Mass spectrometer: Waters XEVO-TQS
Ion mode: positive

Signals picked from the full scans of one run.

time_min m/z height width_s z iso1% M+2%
0.84 144.765 2.4e6 8 - - -
0.84 185.046 2.1e6 5 - - -
0.84 175.120 2.0e6 9 - - -
0.85 145.277 3.4e6 5 - - -
0.85 155.908 2.8e6 10 - - -
0.85 143.356 2.7e6 24 - - -
0.85 55.809 2.4e6 6 - - -
0.85 133.878 2.3e6 8 - - -
0.85 175.055 2.0e6 9 - - -
0.87 85.013 3.8e6 22 - - -
0.87 178.834 1.9e6 6 - - -
0.89 55.937 3.7e6 31 - - -
0.89 132.149 3.1e6 36 - - -
0.89 176.528 2.9e6 10 - - -
0.89 150.464 2.7e6 7 - - -
0.89 165.514 2.6e6 20 - - -
0.89 138.937 2.2e6 21 - - -
0.89 106.212 2.0e6 5 - - -
0.90 127.730 3.9e6 12 - - -
0.90 140.858 3.5e6 33 - - -
0.90 140.730 2.8e6 16 - - -
0.90 183.381 2.5e6 9 - - -
0.90 99.935 2.5e6 10 - - -
0.90 200.415 2.3e6 25 - - -
0.90 171.149 2.1e6 12 - - -
0.90 200.863 1.6e6 8 - - -
0.92 112.872 3.5e6 17 - - -
0.92 144.893 3.5e6 43 - - -
0.92 145.085 2.9e6 14 - - -
0.92 143.548 2.6e6 30 - - -
0.92 182.996 2.5e6 14 - - -
0.92 129.779 2.2e6 9 - - -
0.94 161.479 3.0e6 38 - - -
0.94 60.548 2.8e6 11 - - -
0.94 99.871 2.7e6 10 - - -
0.94 131.700 2.6e6 13 - - -
0.94 199.390 2.6e6 16 - - -
0.94 257.214 2.5e6 9 - - -
0.94 100.064 2.4e6 12 - - -
0.94 97.118 2.2e6 8 - - -
0.94 155.972 2.1e6 14 - - -
0.94 56.193 2.1e6 8 - - -
0.94 101.216 2.0e6 7 - - -
0.95 124.336 2.9e6 35 - - -
0.95 156.804 2.9e6 15 - - -
0.95 166.218 2.8e6 7 - - -
0.95 141.307 2.8e6 13 - - -
0.95 157.125 2.5e6 14 - - -
0.95 140.538 2.4e6 13 - - -
0.95 160.006 2.1e6 13 - - -
0.95 166.154 2.0e6 9 - - -
0.95 134.070 2.0e6 12 - - -
0.95 143.420 1.9e6 7 - - -
0.97 99.807 3.4e6 11 - - -
0.97 183.252 3.3e6 23 - - -
0.97 60.676 3.1e6 26 - - -
0.97 180.435 2.6e6 18 - - -
0.97 81.875 2.4e6 8 - - -
0.97 97.566 2.3e6 17 - - -
0.97 218.665 2.2e6 8 - - -
0.97 165.962 2.0e6 8 - - -
0.99 132.021 3.0e6 34 - - -
0.99 144.957 3.0e6 33 - - -
0.99 55.681 2.9e6 24 - - -
0.99 144.060 2.8e6 42 - - -
0.99 118.380 2.7e6 21 - - -
0.99 183.188 2.2e6 8 - - -
0.99 159.814 2.0e6 6 - - -
1.00 166.794 2.9e6 9 - - -
1.00 257.086 2.4e6 7 - - -
1.00 257.150 2.3e6 16 - - -
1.00 256.702 2.2e6 9 - - -
1.02 73.485 3.9e6 27 - - -
1.02 140.602 3.1e6 19 - - -
1.02 142.587 2.9e6 36 - - -
1.02 199.454 2.6e6 11 - - -
1.02 156.548 2.4e6 4 - - -
1.02 74.894 1.9e6 7 - - -
1.04 131.893 3.4e6 27 - - -
1.04 88.151 3.1e6 11 - - -
1.04 132.149 3.1e6 6 - - -
1.04 218.729 2.8e6 12 - - -
1.04 185.110 2.6e6 8 - - -
1.05 141.243 2.8e6 43 - - -
1.05 161.992 2.3e6 13 - - -
1.07 165.834 2.8e6 11 - - -
1.09 55.616 2.2e6 11 - - -
1.10 161.927 2.5e6 9 - - -
1.12 88.023 2.9e6 20 - - -
1.12 130.292 2.6e6 6 - - -
1.12 56.193 2.5e6 10 - - -
1.12 118.444 2.2e6 8 - - -
1.12 132.277 2.1e6 8 - - -
1.14 130.932 3.2e6 16 - - -
1.14 131.829 2.9e6 13 - - -
1.14 218.921 2.8e6 14 - - -
1.14 219.177 2.7e6 25 - - -
1.14 156.868 2.5e6 11 - - -
1.14 144.252 2.5e6 14 - - -
1.15 509.618 4.6e6 10 - - -
1.15 509.938 4.5e6 12 - - -
1.15 567.816 3.5e6 7 - - -
1.15 160.519 3.4e6 42 - - -
1.17 510.194 5.7e6 8 - - -
1.17 545.728 5.6e6 10 - - -
1.17 545.664 5.1e6 9 - - -
1.17 546.240 4.5e6 9 - - -
1.17 510.002 4.4e6 10 - - -
1.17 530.618 4.0e6 16 - - -
1.17 546.368 3.5e6 7 - - -
1.17 530.746 3.0e6 14 - - -
1.17 131.060 2.8e6 23 - - -
1.17 545.408 2.7e6 7 - - -
1.17 142.459 2.6e6 7 - - -
1.17 546.432 2.5e6 4 - - -
1.17 131.764 2.4e6 13 - - -
1.17 162.120 2.3e6 11 - - -
1.19 545.984 5.3e6 10 - - -
1.19 509.554 5.2e6 10 - - -
1.19 545.600 4.7e6 9 - - -
1.19 545.472 4.6e6 8 - - -
1.19 509.746 4.3e6 9 - - -
1.19 530.874 4.2e6 8 - - -
1.19 545.536 4.1e6 10 - - -
1.19 85.205 3.8e6 80 - - -
1.19 510.130 3.8e6 8 - - -
1.19 546.304 3.6e6 9 - - -
1.19 121.582 3.6e6 26 - - -
1.19 530.810 3.4e6 12 - - -
1.19 551.554 3.3e6 6 - - -
1.19 132.213 3.2e6 12 - - -
1.19 552.258 3.1e6 5 - - -
1.19 510.258 3.0e6 8 - - -
1.19 87.959 2.9e6 50 - - -
1.19 143.804 2.6e6 24 - - -
1.20 509.874 4.9e6 8 - - -
1.20 546.176 4.8e6 9 - - -
1.20 121.710 4.7e6 37 - - -
1.20 130.996 3.5e6 12 - - -
1.20 127.666 2.9e6 29 - - -
1.20 129.651 2.8e6 7 - - -
1.20 131.124 2.8e6 18 - - -
1.20 143.164 2.8e6 5 - - -
1.20 84.629 2.7e6 6 - - -
1.22 129.715 4.9e6 5 - - -
1.22 129.907 4.8e6 10 - - -
1.22 130.099 4.7e6 8 - - -
1.22 129.843 4.7e6 5 - - -
1.22 509.682 4.3e6 10 - - -
1.22 129.971 4.2e6 18 - - -
1.22 130.035 4.1e6 9 - - -
1.22 128.370 4.1e6 40 - - -
1.22 129.779 4.1e6 8 - - -
1.22 428.497 4.0e6 5 - - -
1.22 127.794 3.6e6 96 - - -
1.22 130.163 3.6e6 12 - - -
1.22 60.868 3.3e6 33 - - -
1.22 55.937 3.3e6 4 - - -
1.22 144.893 3.2e6 12 - - -
1.22 105.956 2.8e6 6 - - -
1.24 122.350 5.9e6 13 - - -
1.24 428.433 5.3e6 11 - - -
1.24 149.312 5.2e6 9 - - -
1.24 530.554 4.8e6 12 - - -
1.24 148.479 4.4e6 7 - - -
1.24 121.646 4.4e6 20 - - -
1.24 149.376 4.0e6 15 - - -
1.24 130.227 3.4e6 8 - - -
1.24 84.949 3.3e6 8 - - -
1.24 130.292 3.2e6 5 - - -
1.24 88.215 3.2e6 51 - - -
1.24 427.472 3.1e6 15 - - -
1.24 60.804 3.1e6 69 - - -
1.24 74.382 2.9e6 17 - - -
1.24 85.269 2.8e6 16 - - -
1.24 85.013 2.8e6 6 - - -
1.25 509.810 4.8e6 9 - - -
1.25 507.313 4.5e6 8 - - -
1.25 60.932 3.5e6 65 - - -
1.25 84.821 3.2e6 18 - - -
1.25 61.188 3.2e6 21 - - -
1.25 130.868 2.9e6 42 - - -
1.25 113.192 2.5e6 33 - - -
1.27 60.996 3.9e6 17 - - -
1.27 61.060 3.8e6 249 - - -
1.27 531.130 3.4e6 6 - - -
1.27 132.341 3.0e6 23 - - -
1.27 85.141 2.6e6 5 - - -
1.29 278.666 3.2e6 49 - - -
1.29 88.151 2.9e6 8 - - -
1.29 61.253 2.9e6 48 - - -
1.30 552.002 5.2e6 14 - - -
1.30 551.810 4.1e6 18 - - -
1.30 551.618 3.6e6 15 - - -
1.30 142.587 3.4e6 9 - - -
1.30 139.129 3.3e6 40 - - -
1.30 138.681 3.0e6 11 - - -
1.30 138.809 2.5e6 8 - - -
1.32 262.593 5.4e6 8 - - -
1.32 551.874 5.1e6 6 - - -
1.32 551.938 4.7e6 7 - - -
1.32 552.066 4.6e6 15 - - -
1.32 551.746 4.5e6 13 - - -
1.32 552.130 4.1e6 14 - - -
1.32 138.937 4.1e6 16 - - -
1.32 551.554 4.0e6 6 - - -
1.32 551.490 3.8e6 6 - - -
1.32 142.459 3.4e6 20 - - -
1.32 60.740 3.2e6 44 - - -
1.32 96.989 2.6e6 8 - - -
1.32 131.316 2.3e6 9 - - -
1.32 145.277 2.3e6 9 - - -
1.34 142.715 5.2e6 18 - - -
1.34 551.682 4.4e6 5 - - -
1.34 552.194 4.0e6 9 - - -
1.34 59.395 3.3e6 82 - - -
1.34 278.602 3.0e6 40 - - -
1.34 144.765 2.7e6 17 - - -
1.35 143.292 3.5e6 38 - - -
1.35 130.804 3.0e6 6 - - -
1.35 139.001 2.9e6 14 - - -
1.35 110.567 2.8e6 15 - - -
1.35 142.523 2.6e6 8 - - -
1.35 139.321 2.3e6 8 - - -
1.37 199.518 5.2e6 41 - - -
1.37 88.344 2.4e6 8 - - -
1.39 140.858 3.8e6 33 - - -
1.39 140.986 3.0e6 31 - - -
1.39 97.118 3.0e6 15 - - -
1.39 56.193 2.6e6 13 - - -
1.39 132.277 2.4e6 9 - - -
1.40 145.085 3.3e6 46 - - -
1.40 156.612 3.0e6 16 - - -
1.40 139.065 3.0e6 17 - - -
1.40 219.113 3.0e6 43 - - -
1.40 130.740 2.8e6 8 - - -
1.40 118.380 2.6e6 8 - - -
1.40 112.872 2.3e6 16 - - -
1.42 198.750 4.3e6 20 - - -
1.42 279.434 3.7e6 7 - - -
1.42 199.198 3.6e6 8 - - -
1.42 140.666 2.9e6 11 - - -
1.42 105.891 2.9e6 32 - - -
1.42 138.873 2.8e6 11 - - -
1.42 105.827 2.7e6 6 - - -
1.42 181.459 2.4e6 11 - - -
1.44 116.202 3.5e6 28 - - -
1.44 140.730 3.5e6 17 - - -
1.44 88.087 3.4e6 116 - - -
1.44 256.766 3.2e6 14 - - -
1.44 219.049 3.0e6 20 - - -
1.44 200.415 2.9e6 20 - - -
1.44 55.937 2.9e6 12 - - -
1.44 116.266 2.8e6 11 - - -
1.44 256.830 2.7e6 10 - - -
1.45 278.986 5.1e6 140 - - -
1.45 115.818 4.0e6 39 - - -
1.45 98.270 3.6e6 15 - - -
1.45 97.694 3.5e6 117 - - -
1.45 85.077 3.1e6 27 - - -
1.45 106.212 3.1e6 6 - - -
1.45 97.630 2.9e6 21 - - -
1.45 144.124 2.8e6 11 - - -
1.45 145.021 2.6e6 23 - - -
1.45 99.935 2.4e6 8 - - -
1.45 182.932 2.4e6 13 - - -
1.47 200.351 4.6e6 15 - - -
1.47 199.262 4.0e6 84 - - -
1.47 198.942 3.7e6 70 - - -
1.47 257.086 3.1e6 10 - - -
1.47 112.808 2.8e6 9 - - -
1.47 88.279 2.8e6 20 - - -
1.47 256.958 2.7e6 11 - - -
1.47 156.804 2.7e6 20 - - -
1.47 127.666 2.3e6 11 - - -
1.47 105.956 2.3e6 13 - - -
1.49 199.582 5.0e6 115 - - -
1.49 159.366 3.9e6 41 - - -
1.49 87.703 3.3e6 8 - - -
1.49 218.921 3.2e6 41 - - -
1.49 85.141 3.1e6 9 - - -
1.49 257.150 3.1e6 10 - - -
1.49 99.871 3.1e6 8 - - -
1.49 99.999 2.9e6 4 - - -
1.49 256.574 2.4e6 7 - - -
1.50 97.758 4.2e6 66 - - -
1.50 116.458 4.2e6 221 - - -
1.50 157.060 2.7e6 28 - - -
1.50 157.189 2.6e6 21 - - -
1.50 134.134 2.5e6 8 - - -
1.50 100.256 2.3e6 13 - - -
1.50 132.917 2.0e6 8 - - -
1.52 143.996 4.1e6 22 - - -
1.52 116.010 3.9e6 65 - - -
1.52 176.592 3.6e6 54 - - -
1.52 144.188 3.2e6 37 - - -
1.52 106.276 2.9e6 10 - - -
1.52 131.316 2.8e6 9 - - -
1.52 545.920 2.7e6 6 - - -
1.52 132.981 2.4e6 9 - - -
1.52 160.006 2.4e6 7 - - -
1.52 145.277 2.1e6 8 - - -
1.54 121.646 3.7e6 14 - - -
1.54 218.857 3.3e6 52 - - -
1.54 156.740 3.1e6 8 - - -
1.54 141.243 3.0e6 23 - - -
1.54 122.350 2.9e6 17 - - -
1.54 156.676 2.9e6 45 - - -
1.54 156.868 2.8e6 11 - - -
1.54 139.129 2.8e6 13 - - -
1.54 257.022 2.6e6 21 - - -
1.54 142.523 2.4e6 7 - - -
1.54 87.575 2.3e6 12 - - -
1.55 184.405 3.4e6 30 - - -
1.55 118.380 3.2e6 51 - - -
1.55 132.085 3.1e6 12 - - -
1.55 257.214 2.7e6 10 - - -
1.55 140.538 2.4e6 13 - - -
1.55 75.022 2.1e6 6 - - -
1.57 141.307 2.8e6 18 - - -
1.57 55.809 2.8e6 7 - - -
1.57 132.277 2.8e6 17 - - -
1.57 115.562 2.7e6 18 - - -
1.57 155.972 2.6e6 12 - - -
1.57 85.269 2.6e6 19 - - -
1.57 60.804 2.5e6 11 - - -
1.57 84.757 2.2e6 10 - - -
1.59 198.622 4.0e6 14 - - -
1.59 161.479 3.6e6 15 - - -
1.59 124.336 3.5e6 37 - - -
1.59 183.060 2.6e6 16 - - -
1.60 117.611 4.2e6 25 - - -
1.60 131.124 3.0e6 53 - - -
1.60 56.129 2.7e6 11 - - -
1.60 144.637 2.4e6 11 - - -
1.62 199.454 3.5e6 7 - - -
1.62 88.023 3.4e6 26 - - -
1.62 129.907 2.8e6 8 - - -
1.62 199.326 2.4e6 8 - - -
1.62 139.001 2.4e6 5 - - -
1.62 100.064 2.1e6 6 - - -
1.64 177.425 4.5e6 85 - - -
1.64 123.567 3.6e6 19 - - -
1.64 110.567 2.8e6 15 - - -
1.64 144.124 2.7e6 15 - - -
1.64 219.241 2.6e6 12 - - -
1.64 131.893 2.6e6 12 - - -
1.64 105.827 2.0e6 18 - - -
1.65 278.666 4.0e6 48 - - -
1.65 115.754 3.8e6 36 - - -
1.65 131.829 3.8e6 8 - - -
1.65 142.651 3.5e6 15 - - -
1.65 113.128 2.9e6 16 - - -
1.65 131.188 2.7e6 22 - - -
1.65 84.821 2.6e6 9 - - -
1.65 185.046 2.4e6 7 - - -
1.65 73.485 2.0e6 4 - - -
1.67 97.822 3.6e6 83 - - -
1.67 141.114 3.0e6 96 - - -
1.67 142.587 2.8e6 25 - - -
1.67 529.850 2.4e6 9 - - -
1.67 84.629 2.3e6 6 - - -
1.67 182.868 2.3e6 12 - - -
1.69 84.949 2.6e6 22 - - -
1.69 130.676 2.0e6 10 - - -
1.69 257.150 1.8e6 6 - - -
1.70 87.831 4.5e6 81 - - -
1.70 156.932 3.3e6 42 - - -
1.70 115.626 3.0e6 75 - - -
1.70 113.256 2.6e6 6 - - -
1.72 182.804 2.2e6 15 - - -
1.74 428.240 3.6e6 13 - - -
1.74 60.804 2.8e6 13 - - -
1.74 140.602 2.8e6 45 - - -
1.74 144.829 2.6e6 26 - - -
1.74 177.553 2.4e6 11 - - -
1.74 156.868 2.3e6 12 - - -
1.74 132.853 2.3e6 12 - - -
1.74 142.459 2.1e6 6 - - -
1.75 218.793 3.2e6 23 - - -
1.75 116.266 3.0e6 7 - - -
1.75 127.666 2.9e6 8 - - -
1.75 174.991 2.5e6 7 - - -
1.75 140.666 2.4e6 16 - - -
1.75 508.849 1.9e6 14 - - -
1.77 199.134 3.6e6 19 - - -
1.77 127.730 2.9e6 29 - - -
1.77 160.134 2.8e6 17 - - -
1.77 128.370 2.8e6 25 - - -
1.77 179.026 2.4e6 7 - - -
1.77 509.042 2.3e6 8 - - -
1.79 60.676 3.6e6 77 - - -
1.79 131.957 3.3e6 80 - - -
1.79 61.253 3.2e6 26 - - -
1.79 157.125 3.1e6 50 - - -
1.79 106.020 2.3e6 7 - - -
1.79 257.086 1.8e6 5 - - -
1.80 130.612 3.7e6 12 - - -
1.80 131.764 3.3e6 30 - - -
1.80 162.120 2.6e6 5 - - -
